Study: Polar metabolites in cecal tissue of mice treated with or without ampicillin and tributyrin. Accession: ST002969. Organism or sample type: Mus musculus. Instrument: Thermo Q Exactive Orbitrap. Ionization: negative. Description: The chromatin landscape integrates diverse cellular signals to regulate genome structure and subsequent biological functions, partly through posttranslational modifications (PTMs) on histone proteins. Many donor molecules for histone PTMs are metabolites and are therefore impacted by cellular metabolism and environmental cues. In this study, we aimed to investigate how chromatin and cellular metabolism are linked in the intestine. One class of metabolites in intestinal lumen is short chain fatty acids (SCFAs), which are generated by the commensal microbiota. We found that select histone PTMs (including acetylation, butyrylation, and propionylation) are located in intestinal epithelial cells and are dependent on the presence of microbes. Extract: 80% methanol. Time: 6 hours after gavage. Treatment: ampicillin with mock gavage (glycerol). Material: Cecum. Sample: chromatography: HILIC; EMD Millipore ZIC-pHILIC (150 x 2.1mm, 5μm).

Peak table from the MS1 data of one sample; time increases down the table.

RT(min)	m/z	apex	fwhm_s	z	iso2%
22.38	60.977	3.9e4	22	-	-
22.44	111.009	3.7e4	26	-	-
22.48	101.025	1.5e5	10	-	-
22.48	103.999	8.8e4	169	-	-
22.51	72.996	6.4e4	22	-	-
22.58	238.892	5.3e4	18	-	-
22.71	116.035	7.0e4	22	-	-
22.74	106.041	1.5e5	16	-	-
22.81	72.996	6.4e4	32	-	-
22.91	116.035	7.0e4	44	-	-
22.91	111.009	4.1e4	36	-	-
22.94	103.040	1.2e5	74	-	-
22.97	112.052	1.4e5	42	-	-
23.01	122.988	8.1e4	179	-	-
23.14	112.052	1.5e5	28	-	-
23.20	107.036	5.5e4	18	-	-
23.30	106.041	1.4e5	32	-	-
23.30	98.025	1.0e5	113	-	-
23.34	72.996	6.6e4	12	-	-
23.37	90.028	1.3e5	12	-	-
23.37	114.989	4.7e4	199	-	-
23.37	61.008	3.6e4	14	-	-
23.54	106.041	1.2e5	12	-	-
23.64	72.997	4.6e4	10	-	-
23.67	112.052	1.4e5	36	1	-
23.70	126.031	1.4e5	129	-	-
23.70	226.966	1.3e5	404	-	-
23.80	117.929	8.9e4	34	-	-
23.83	130.984	1.1e5	137	-	-
23.87	88.041	7.7e4	114	-	-
23.87	72.996	6.6e4	16	-	-
23.90	60.977	3.8e4	32	-	-
23.97	90.028	1.3e5	66	-	-
23.97	111.009	3.5e4	110	-	-
24.07	72.996	6.4e4	10	-	-
24.13	61.008	3.4e4	6	-	-
24.27	72.996	6.4e4	16	-	-
24.27	127.015	6.4e4	72	-	-
24.30	112.052	1.5e5	52	-	-
24.33	60.977	3.5e4	10	-	-
